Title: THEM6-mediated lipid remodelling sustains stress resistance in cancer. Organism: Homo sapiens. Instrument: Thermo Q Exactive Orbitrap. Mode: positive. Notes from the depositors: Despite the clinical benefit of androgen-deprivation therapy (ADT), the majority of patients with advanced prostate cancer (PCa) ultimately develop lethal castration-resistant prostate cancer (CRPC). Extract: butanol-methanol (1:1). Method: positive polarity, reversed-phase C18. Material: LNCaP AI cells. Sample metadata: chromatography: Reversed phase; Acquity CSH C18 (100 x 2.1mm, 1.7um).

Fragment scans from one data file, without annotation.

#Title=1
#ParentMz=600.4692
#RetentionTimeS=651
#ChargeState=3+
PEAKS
1444.4926 [50]
723.2074 [40]
600.4746 [52]
524.4100 [35]
466.8097 [40]
415.2540 [431]
408.4573 [36]
404.8477 [999]
386.8362 [332]
386.7945 [47]
284.8891 [49]
271.6282 [29]
177.1123 [79]
133.0855 [192]

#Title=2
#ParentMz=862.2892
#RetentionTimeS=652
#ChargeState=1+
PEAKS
609.6334 [22]
488.4046 [23]
374.6884 [19]
366.2903 [19]
311.1009 [21]
237.0795 [999]
234.8952 [20]
227.2550 [28]
156.0622 [19]
89.9034 [18]

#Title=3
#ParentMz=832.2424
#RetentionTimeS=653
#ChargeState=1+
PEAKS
429.0902 [97]
415.0362 [152]
359.0276 [176]
355.0699 [999]
341.0183 [28]
299.0616 [413]
285.0090 [101]
281.0500 [113]
239.0948 [281]
225.0434 [91]
221.0846 [130]
149.0452 [120]
91.0574 [54]
73.0469 [118]

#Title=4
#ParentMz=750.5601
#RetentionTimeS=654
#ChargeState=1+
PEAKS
735.7819 [20]
543.6922 [25]
244.0444 [17]
88.1123 [999]

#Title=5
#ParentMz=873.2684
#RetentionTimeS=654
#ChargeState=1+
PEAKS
800.5001 [551]
155.6101 [487]
113.9963 [429]
102.2609 [461]
91.3743 [999]
75.1791 [430]

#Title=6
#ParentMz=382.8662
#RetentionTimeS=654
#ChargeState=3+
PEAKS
382.8658 [24]
364.8556 [53]
360.0308 [19]
346.8448 [37]
284.8890 [999]
266.8785 [432]
262.9069 [196]
244.8963 [71]
164.9302 [694]
142.9482 [83]

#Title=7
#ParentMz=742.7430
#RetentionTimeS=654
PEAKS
691.4405 [118]
573.2466 [117]
549.9151 [123]
546.7872 [679]
528.7795 [999]
510.7648 [227]
300.6871 [94]
202.1485 [107]
154.8911 [105]

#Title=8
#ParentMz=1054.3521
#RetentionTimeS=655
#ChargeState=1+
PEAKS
429.0909 [454]
371.0991 [144]
359.0283 [460]
355.0700 [999]
299.0629 [634]
285.0100 [92]
281.0493 [106]
239.0949 [114]
225.0424 [100]
181.8422 [86]
170.1729 [90]
112.0301 [84]
102.9379 [92]
73.0469 [78]

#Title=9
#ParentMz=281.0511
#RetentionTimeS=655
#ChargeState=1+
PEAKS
281.0512 [999]
266.9992 [31]
265.0193 [59]
239.0952 [467]
239.0720 [23]
221.0843 [220]
182.1447 [16]
179.1619 [17]
151.0273 [17]
150.0260 [20]
73.0461 [21]

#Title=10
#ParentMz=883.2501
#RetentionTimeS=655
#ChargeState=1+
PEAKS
359.7759 [44]
338.7437 [44]
324.1920 [48]
301.1470 [44]
281.2018 [47]
240.9194 [46]
156.8733 [38]
133.9136 [40]
69.9816 [37]
69.0450 [999]

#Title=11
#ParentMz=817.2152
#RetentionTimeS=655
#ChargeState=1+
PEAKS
745.1025 [999]
729.7388 [825]
454.9715 [876]
356.0711 [772]
239.0955 [715]
124.9086 [677]
71.0168 [652]
58.9391 [577]

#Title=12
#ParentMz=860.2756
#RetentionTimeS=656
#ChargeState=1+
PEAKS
530.8505 [906]
475.9209 [999]
321.8546 [926]
168.2179 [743]
138.9605 [783]

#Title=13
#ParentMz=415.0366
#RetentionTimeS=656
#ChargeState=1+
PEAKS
415.0372 [957]
355.0704 [396]
344.9770 [790]
326.9660 [175]
285.0085 [43]
280.9024 [24]
191.2024 [29]
119.0857 [999]
91.0577 [242]
82.0480 [22]
73.0470 [530]
68.0682 [19]

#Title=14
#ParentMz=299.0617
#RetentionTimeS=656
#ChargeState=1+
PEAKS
299.0619 [999]
281.0509 [230]
265.0179 [19]
260.8731 [17]
241.3053 [18]
155.0204 [14]
116.0374 [19]
87.9750 [16]
75.8763 [20]
64.0607 [14]
59.0550 [15]

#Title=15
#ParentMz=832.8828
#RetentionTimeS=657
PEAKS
429.0889 [79]
415.0369 [129]
359.0286 [152]
356.0706 [352]
355.0701 [999]
300.0627 [114]
299.0620 [440]
285.0098 [101]
281.0513 [150]
239.0951 [260]
225.0431 [108]
221.0846 [202]
149.0450 [157]
73.0468 [169]

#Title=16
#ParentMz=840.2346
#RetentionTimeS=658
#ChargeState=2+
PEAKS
919.1973 [288]
557.6278 [279]
557.4924 [229]
549.3242 [324]
546.7900 [950]
528.7744 [297]
359.0679 [999]
358.0698 [490]
355.0739 [253]
237.2981 [193]
223.6754 [202]
153.3340 [161]
150.4282 [151]
116.5863 [130]

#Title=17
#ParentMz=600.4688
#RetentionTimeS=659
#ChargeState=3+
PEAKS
1689.6134 [43]
1377.4606 [44]
1069.6583 [47]
1009.0960 [40]
934.6312 [39]
909.4319 [40]
415.2555 [327]
404.8477 [999]
386.8364 [305]
350.9387 [31]
284.8889 [43]
221.1378 [32]
177.1124 [65]
133.0861 [209]

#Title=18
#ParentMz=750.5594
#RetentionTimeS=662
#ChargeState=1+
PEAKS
547.6350 [24]
338.6671 [24]
290.3445 [22]
190.9396 [19]
88.1122 [999]
76.0683 [20]
64.8831 [17]

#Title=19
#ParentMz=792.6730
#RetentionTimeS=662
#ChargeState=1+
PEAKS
703.2431 [85]
603.5337 [262]
529.8404 [77]
507.0291 [88]
493.3894 [999]
383.9734 [90]
265.2509 [83]
251.7917 [73]
112.0357 [62]
102.8693 [66]
59.0493 [56]

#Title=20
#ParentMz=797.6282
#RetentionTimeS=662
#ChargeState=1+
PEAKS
797.6228 [999]
472.5698 [104]
441.0667 [93]
150.0210 [90]
136.0484 [92]
78.8921 [83]
74.9854 [77]
61.0572 [77]

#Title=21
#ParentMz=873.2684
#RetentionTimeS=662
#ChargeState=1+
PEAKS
595.3227 [999]
554.3434 [911]
302.1706 [949]
225.7494 [920]
136.0165 [811]

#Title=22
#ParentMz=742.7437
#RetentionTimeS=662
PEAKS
547.0146 [119]
546.7861 [603]
528.7783 [999]
510.7656 [496]
465.5640 [103]
426.8315 [154]
408.8144 [125]
354.3172 [104]
295.3575 [116]
152.8794 [107]
126.0874 [88]
120.0855 [93]
111.0215 [87]
69.9818 [80]

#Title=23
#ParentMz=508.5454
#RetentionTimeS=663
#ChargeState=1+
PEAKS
508.5457 [999]
382.1313 [23]
134.8931 [21]
105.1347 [18]

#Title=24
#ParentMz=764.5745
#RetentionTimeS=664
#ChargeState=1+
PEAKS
756.8481 [66]
751.2504 [56]
542.9093 [60]
408.1372 [54]
407.8722 [48]
193.1398 [55]
181.9528 [58]
115.0835 [45]
109.9969 [48]
102.1279 [999]
92.0322 [50]
85.0673 [42]
76.0746 [47]

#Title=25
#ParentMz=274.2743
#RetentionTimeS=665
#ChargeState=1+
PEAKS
274.2741 [999]
219.8728 [8]
125.9816 [8]

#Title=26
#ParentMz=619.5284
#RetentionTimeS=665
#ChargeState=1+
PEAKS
619.5281 [999]
564.7011 [37]
182.0869 [33]
67.9532 [27]

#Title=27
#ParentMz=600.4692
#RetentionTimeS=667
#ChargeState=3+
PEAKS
704.7497 [32]
600.4728 [59]
520.7615 [29]
415.2543 [386]
404.8477 [999]
386.8387 [267]
382.8665 [31]
284.8876 [28]
264.7027 [23]
221.1387 [27]
177.1123 [66]
164.4482 [20]
161.3322 [22]
133.0861 [189]

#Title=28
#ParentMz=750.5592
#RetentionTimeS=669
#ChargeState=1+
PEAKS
709.3776 [82]
523.9913 [17]
467.8994 [17]
368.8307 [16]
237.0846 [18]
187.0272 [15]
112.9653 [17]
88.1122 [999]

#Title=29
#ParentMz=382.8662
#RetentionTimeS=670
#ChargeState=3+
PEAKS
382.8653 [23]
364.8561 [52]
346.8446 [41]
284.8890 [999]
266.8785 [446]
262.9069 [171]
244.8965 [72]
164.9301 [662]
142.9480 [86]
91.3740 [15]

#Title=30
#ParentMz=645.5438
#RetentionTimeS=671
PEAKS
645.5430 [999]
548.6776 [51]
369.3541 [41]
142.9483 [42]
133.0858 [72]
111.0402 [33]
89.0597 [60]

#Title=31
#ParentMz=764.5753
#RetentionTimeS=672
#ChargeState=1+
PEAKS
178.3655 [43]
148.6003 [44]
115.3512 [46]
103.5690 [44]
102.1279 [999]
95.6098 [42]
94.4081 [38]
88.1123 [50]
80.8016 [40]
67.5288 [40]

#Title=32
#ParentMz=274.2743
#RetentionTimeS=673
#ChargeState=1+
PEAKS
274.2742 [999]
72.9053 [7]

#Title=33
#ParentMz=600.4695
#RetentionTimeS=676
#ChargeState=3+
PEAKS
1443.2870 [35]
1387.1648 [32]
946.8918 [33]
929.8641 [35]
655.8882 [30]
600.4738 [107]
549.0168 [35]
464.8325 [27]
415.2545 [330]
404.8474 [999]
386.8375 [319]
284.8880 [38]
177.1119 [99]
133.0856 [155]

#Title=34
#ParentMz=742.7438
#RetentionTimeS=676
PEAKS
546.7872 [543]
528.7772 [999]
510.7632 [398]
426.8302 [111]
408.8185 [111]
401.9452 [95]
136.0978 [70]
78.0891 [73]

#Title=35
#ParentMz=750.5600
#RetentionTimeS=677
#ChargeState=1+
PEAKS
531.8253 [17]
408.4811 [17]
399.6582 [18]
327.8947 [14]
226.1834 [16]
178.1059 [15]
175.9414 [14]
92.1274 [19]
88.1122 [999]
75.9389 [13]

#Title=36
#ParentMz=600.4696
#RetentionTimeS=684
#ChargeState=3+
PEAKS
782.5255 [36]
600.4688 [46]
576.5093 [38]
462.5248 [31]
441.6437 [30]
430.5762 [32]
415.2542 [348]
404.8475 [999]
386.8384 [285]
328.4576 [33]
284.8886 [69]
177.1126 [66]
164.9312 [30]
133.0860 [239]

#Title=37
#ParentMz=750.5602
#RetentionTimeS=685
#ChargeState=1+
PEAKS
698.1223 [24]
542.6057 [20]
473.9855 [20]
455.5464 [23]
347.6903 [21]
197.0193 [23]
192.8522 [20]
180.8025 [18]
164.1589 [20]
104.9856 [18]
88.1123 [999]

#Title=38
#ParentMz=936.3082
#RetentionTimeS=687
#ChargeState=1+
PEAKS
529.4112 [22]
490.4391 [25]
311.0981 [30]
304.6675 [21]
237.0795 [999]
237.0553 [33]

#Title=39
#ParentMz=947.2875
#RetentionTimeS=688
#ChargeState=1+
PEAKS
588.8646 [219]
426.2112 [192]
181.7335 [187]
128.5586 [128]
126.6746 [157]
109.7206 [152]
91.3746 [999]
71.0230 [153]

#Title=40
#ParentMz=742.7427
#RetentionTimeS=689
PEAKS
684.8217 [98]
546.7877 [761]
528.7773 [999]
510.7658 [430]
448.8170 [90]
358.9687 [86]
343.3650 [84]
322.6801 [94]
140.1740 [103]
89.8663 [77]
61.9422 [66]
59.0495 [120]

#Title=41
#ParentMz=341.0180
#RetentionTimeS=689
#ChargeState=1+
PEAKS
341.0172 [669]
324.9866 [398]
299.0619 [698]
281.0511 [150]
222.8240 [15]
184.9661 [14]
144.8938 [13]
97.9160 [15]
91.0575 [398]
88.9380 [13]
73.0470 [999]
57.0340 [11]

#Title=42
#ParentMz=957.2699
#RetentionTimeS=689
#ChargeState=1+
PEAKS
317.1252 [43]
305.2185 [48]
250.1024 [42]
69.0450 [999]

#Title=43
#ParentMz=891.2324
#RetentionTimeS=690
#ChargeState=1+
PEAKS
865.9385 [937]
817.4479 [999]
687.0685 [864]
669.7650 [976]
626.0463 [844]
552.7639 [855]
300.0662 [783]
215.8103 [960]
109.8832 [651]
97.8628 [682]

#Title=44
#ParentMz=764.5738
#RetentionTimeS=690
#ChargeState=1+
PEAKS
726.3718 [51]
543.2118 [53]
107.0638 [49]
102.1278 [999]

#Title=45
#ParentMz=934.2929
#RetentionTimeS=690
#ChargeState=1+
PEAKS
563.8525 [820]
396.8977 [928]
312.3486 [767]
282.0002 [999]
188.9109 [790]
161.9274 [719]
102.8668 [774]

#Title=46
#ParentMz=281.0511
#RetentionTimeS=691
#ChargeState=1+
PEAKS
281.0510 [999]
266.9992 [32]
265.0193 [62]
239.0950 [566]
221.0847 [289]
151.0273 [22]
150.0258 [29]
149.0221 [17]
82.8835 [16]
73.0462 [27]
67.0919 [14]
54.9730 [14]

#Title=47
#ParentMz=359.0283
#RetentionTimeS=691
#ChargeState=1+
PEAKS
359.0284 [999]
341.0172 [286]
324.9840 [44]
299.0625 [29]
260.8989 [32]
207.0991 [388]
177.0887 [444]
114.1035 [24]
91.0574 [44]
73.0469 [51]

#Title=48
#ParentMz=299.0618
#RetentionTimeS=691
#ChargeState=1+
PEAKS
299.0621 [999]
281.0510 [209]
266.5422 [26]
90.1185 [22]
88.4721 [22]
54.2012 [20]

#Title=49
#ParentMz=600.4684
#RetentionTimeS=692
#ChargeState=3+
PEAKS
1755.8680 [40]
1552.6571 [48]
415.2540 [406]
404.8478 [999]
386.8362 [292]
360.4047 [30]
350.7851 [30]
329.7650 [32]
300.1142 [26]
284.8901 [63]
266.8783 [25]
220.6242 [26]
177.1122 [113]
133.0856 [161]

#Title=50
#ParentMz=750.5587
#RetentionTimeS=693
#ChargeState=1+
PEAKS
650.4889 [22]
650.3760 [24]
398.7473 [20]
246.1760 [23]
130.0342 [21]
88.1122 [999]
61.0463 [15]

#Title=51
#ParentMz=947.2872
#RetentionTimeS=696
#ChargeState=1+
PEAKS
702.9134 [876]
696.6995 [892]
469.0243 [844]
269.9734 [999]
165.1346 [851]
159.9494 [756]
76.0728 [699]

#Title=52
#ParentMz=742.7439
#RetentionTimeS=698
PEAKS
546.7866 [445]
528.7776 [999]
510.7656 [363]
448.8122 [111]
258.7111 [75]
142.9477 [94]
123.9710 [73]

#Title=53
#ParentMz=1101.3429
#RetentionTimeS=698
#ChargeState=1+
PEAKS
882.2293 [42]
655.5374 [39]
620.9659 [41]
502.4528 [43]
456.0813 [37]
238.0813 [166]
237.0793 [999]
174.9076 [38]

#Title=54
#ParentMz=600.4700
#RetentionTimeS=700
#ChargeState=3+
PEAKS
1715.6187 [37]
1633.4351 [36]
1601.1475 [39]
1524.6848 [36]
1242.3462 [35]
600.4726 [51]
502.8268 [52]
415.2547 [291]
404.8475 [999]
386.8378 [320]
284.8882 [41]
177.1125 [61]
164.9305 [33]
133.0856 [176]

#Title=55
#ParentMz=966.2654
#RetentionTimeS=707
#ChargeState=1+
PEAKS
783.7413 [114]
595.9986 [114]
503.1010 [111]
429.0886 [483]
415.0382 [158]
359.0298 [683]
355.0702 [584]
299.0609 [999]
281.0516 [193]
239.0967 [147]
225.0425 [338]
221.0851 [123]
149.0445 [104]
73.0471 [162]

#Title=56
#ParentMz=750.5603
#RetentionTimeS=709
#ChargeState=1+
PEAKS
648.0890 [20]
574.2917 [20]
298.3628 [19]
88.1122 [999]

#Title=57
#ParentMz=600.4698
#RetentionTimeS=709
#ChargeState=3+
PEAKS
1420.3112 [41]
1136.8456 [37]
975.1201 [33]
894.9467 [33]
608.7591 [34]
600.4732 [44]
415.2541 [357]
404.8476 [999]
386.8365 [271]
284.8893 [47]
221.1396 [33]
177.1121 [117]
164.9308 [37]
133.0857 [148]

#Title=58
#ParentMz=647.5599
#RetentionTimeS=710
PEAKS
647.5585 [999]
441.2911 [177]
423.9182 [40]
320.7328 [36]
105.0662 [45]
93.9722 [32]

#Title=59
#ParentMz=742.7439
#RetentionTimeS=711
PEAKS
546.7891 [688]
528.7812 [999]
510.7693 [577]
504.6591 [84]
492.7539 [105]
426.8287 [80]
408.8197 [107]
341.0529 [84]
341.0081 [98]
63.9131 [62]
59.0496 [75]

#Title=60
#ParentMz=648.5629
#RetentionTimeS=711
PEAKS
648.5623 [999]
560.4180 [63]
264.2697 [74]
197.9162 [45]

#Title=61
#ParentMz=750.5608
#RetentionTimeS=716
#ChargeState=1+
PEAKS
737.5380 [24]
673.5651 [25]
453.3051 [24]
451.4436 [22]
340.0929 [21]
243.2881 [23]
88.1122 [999]

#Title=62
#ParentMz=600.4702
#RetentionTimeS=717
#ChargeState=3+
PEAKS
1412.7491 [38]
978.6180 [34]
725.7317 [38]
600.4746 [47]
546.2299 [26]
415.2547 [389]
404.8477 [999]
386.8374 [313]
284.8884 [41]
266.5476 [23]
262.9077 [25]
177.1122 [133]
164.9293 [34]
133.0856 [172]

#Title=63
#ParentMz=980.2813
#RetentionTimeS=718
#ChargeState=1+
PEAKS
429.0890 [373]
415.0368 [330]
359.0286 [732]
355.0703 [652]
341.0188 [161]
299.0617 [999]
295.1040 [114]
285.0101 [122]
281.0516 [175]
239.0952 [430]
225.0431 [285]
221.0840 [290]
149.0448 [268]
73.0468 [213]

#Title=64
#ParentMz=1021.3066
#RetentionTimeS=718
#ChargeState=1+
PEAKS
819.0349 [947]
805.9557 [863]
472.5781 [832]
427.7422 [819]
397.7982 [822]
201.8499 [717]
195.1433 [767]
164.9967 [846]
94.0466 [709]
92.9572 [999]
74.0967 [638]

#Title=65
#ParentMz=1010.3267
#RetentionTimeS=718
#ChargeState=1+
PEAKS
929.8958 [27]
574.8891 [25]
499.2000 [25]
358.8180 [28]
311.0982 [38]
250.0054 [28]
237.0796 [999]
220.7944 [21]
135.9320 [22]
80.8843 [22]

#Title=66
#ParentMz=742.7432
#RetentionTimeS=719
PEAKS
730.5414 [85]
608.0944 [82]
546.7875 [527]
528.7784 [999]
510.7676 [386]
455.4364 [92]
346.4117 [99]
131.9301 [72]
112.0963 [72]
90.0605 [75]
78.9987 [80]

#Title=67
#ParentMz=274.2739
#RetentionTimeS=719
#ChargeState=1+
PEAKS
274.2742 [999]
205.1286 [9]
182.0307 [10]
169.1805 [13]
149.1059 [9]
124.1656 [10]
89.9030 [10]
88.0756 [10]

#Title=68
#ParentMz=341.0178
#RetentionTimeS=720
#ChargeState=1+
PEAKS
341.0178 [523]
324.9867 [277]
299.0619 [999]
281.0508 [287]
216.1938 [11]
157.9498 [11]
95.0858 [14]
91.0575 [273]
73.0470 [714]
60.0114 [10]

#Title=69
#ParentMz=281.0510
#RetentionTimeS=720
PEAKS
281.0509 [999]
266.9974 [24]
265.0194 [61]
251.0055 [12]
239.0952 [368]
239.0727 [17]
235.7516 [12]
221.0845 [163]
150.0257 [15]
149.0230 [14]
73.0457 [23]
68.0800 [10]

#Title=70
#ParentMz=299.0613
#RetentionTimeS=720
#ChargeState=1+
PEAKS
299.0618 [999]
285.0099 [14]
281.0508 [216]
262.9077 [12]
221.7422 [13]
164.1202 [13]
135.1389 [11]
95.9088 [13]
92.0609 [15]
75.0815 [11]

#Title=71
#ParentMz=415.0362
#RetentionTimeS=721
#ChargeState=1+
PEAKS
415.0370 [999]
405.0378 [19]
393.2473 [15]
355.0697 [178]
344.9766 [887]
326.9650 [165]
119.0857 [494]
91.0575 [284]
73.0470 [534]
62.9020 [12]
50.8974 [12]

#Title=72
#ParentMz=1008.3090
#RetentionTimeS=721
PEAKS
875.2514 [855]
758.9044 [999]
737.7014 [850]
222.9603 [715]
116.1104 [665]

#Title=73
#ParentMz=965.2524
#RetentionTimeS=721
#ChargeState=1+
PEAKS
779.8306 [892]
370.6968 [999]
294.2956 [978]
239.0959 [881]
144.1268 [908]
139.9608 [893]
104.9096 [944]
70.9399 [799]
68.0190 [799]

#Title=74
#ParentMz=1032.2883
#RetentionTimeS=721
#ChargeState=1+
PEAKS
941.9927 [898]
760.7805 [999]
618.1576 [955]
542.5632 [851]
475.1826 [944]
259.0928 [778]
157.9346 [664]

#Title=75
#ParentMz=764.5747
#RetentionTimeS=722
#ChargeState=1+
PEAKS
696.3292 [59]
273.0306 [50]
195.0350 [50]
102.1279 [999]

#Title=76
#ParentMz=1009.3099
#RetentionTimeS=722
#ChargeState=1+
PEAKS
1006.1902 [999]
979.9550 [966]
611.3802 [817]
257.7600 [943]
163.1046 [884]
93.9498 [841]

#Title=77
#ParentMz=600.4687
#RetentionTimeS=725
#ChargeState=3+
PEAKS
1715.0168 [38]
932.2072 [34]
676.4114 [31]
600.4709 [57]
567.3609 [28]
527.2242 [28]
415.2534 [312]
404.8479 [999]
389.3663 [31]
386.8372 [227]
321.6873 [26]
284.8900 [63]
177.1124 [44]
133.0858 [175]

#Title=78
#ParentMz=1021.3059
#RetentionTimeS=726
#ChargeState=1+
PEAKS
846.5798 [897]
588.6592 [999]
374.8820 [821]
371.0565 [764]
256.2412 [799]
176.9059 [751]
164.8274 [754]

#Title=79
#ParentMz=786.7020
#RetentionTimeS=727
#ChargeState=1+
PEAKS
749.5288 [69]
575.4017 [64]
471.4524 [64]
248.0344 [55]
88.1122 [999]

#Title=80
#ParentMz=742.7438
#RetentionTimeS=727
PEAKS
546.7877 [996]
528.7799 [999]
510.7647 [477]
426.8271 [121]
408.8185 [137]
273.2458 [93]
263.2922 [95]
149.0937 [79]
125.9533 [84]
81.9595 [71]
59.0495 [106]

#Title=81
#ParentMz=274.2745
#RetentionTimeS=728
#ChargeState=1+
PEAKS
274.2742 [999]
256.2643 [9]
135.8705 [8]

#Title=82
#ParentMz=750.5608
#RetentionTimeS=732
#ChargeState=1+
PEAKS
466.9608 [21]
202.8002 [19]
192.2012 [19]
179.0639 [21]
175.8752 [18]
104.8683 [20]
88.1123 [999]
67.8841 [19]

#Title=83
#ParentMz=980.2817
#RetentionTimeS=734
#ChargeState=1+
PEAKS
856.5756 [146]
429.0893 [182]
359.0291 [308]
355.0704 [633]
299.0629 [999]
281.0515 [203]
239.0951 [484]
221.0853 [163]
149.0454 [144]

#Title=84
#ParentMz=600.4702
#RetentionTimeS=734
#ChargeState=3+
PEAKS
1569.9384 [45]
793.3868 [33]
600.4713 [49]
502.8251 [29]
494.1288 [29]
485.8298 [29]
448.9241 [28]
415.2554 [320]
414.6714 [30]
404.8480 [999]
386.8379 [346]
284.8900 [47]
177.1122 [52]
133.0861 [190]

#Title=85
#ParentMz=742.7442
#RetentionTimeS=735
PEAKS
672.7510 [122]
546.7899 [637]
528.7800 [999]
510.7696 [540]
465.8018 [88]
165.8678 [80]

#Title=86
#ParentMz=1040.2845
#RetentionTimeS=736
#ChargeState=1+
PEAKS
772.3821 [70]
678.6069 [76]
475.3239 [80]
429.0902 [120]
415.0383 [209]
359.0288 [414]
355.0698 [999]
341.0186 [73]
299.0620 [765]
281.0513 [106]
239.0951 [314]
225.0427 [206]
221.0847 [274]
73.0470 [81]

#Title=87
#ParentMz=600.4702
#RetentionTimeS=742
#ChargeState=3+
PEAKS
1522.6802 [49]
1048.0768 [33]
684.5990 [31]
619.3474 [36]
600.4719 [117]
456.4032 [32]
415.2552 [295]
404.8480 [999]
386.8389 [361]
284.8900 [56]
266.8777 [31]
177.1120 [64]
164.9307 [30]
133.0858 [227]

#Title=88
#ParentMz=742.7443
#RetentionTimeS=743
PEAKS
546.7861 [455]
535.0114 [86]
528.7770 [999]
510.7668 [488]
506.7832 [98]
448.8086 [82]
426.8309 [136]
367.7963 [84]
331.0186 [82]
185.1616 [68]
111.0801 [68]
55.9329 [62]

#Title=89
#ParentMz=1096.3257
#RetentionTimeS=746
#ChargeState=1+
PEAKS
714.2892 [886]
565.3520 [999]
360.0415 [848]
154.9633 [926]

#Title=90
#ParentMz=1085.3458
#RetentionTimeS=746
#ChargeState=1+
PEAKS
483.3995 [39]
311.0987 [59]
251.1402 [38]
238.0802 [242]
237.0793 [999]
205.0993 [50]

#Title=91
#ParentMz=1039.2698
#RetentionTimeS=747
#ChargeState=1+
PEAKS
703.6352 [705]
649.6329 [879]
551.6542 [841]
355.0716 [999]
97.0027 [643]
89.9464 [675]
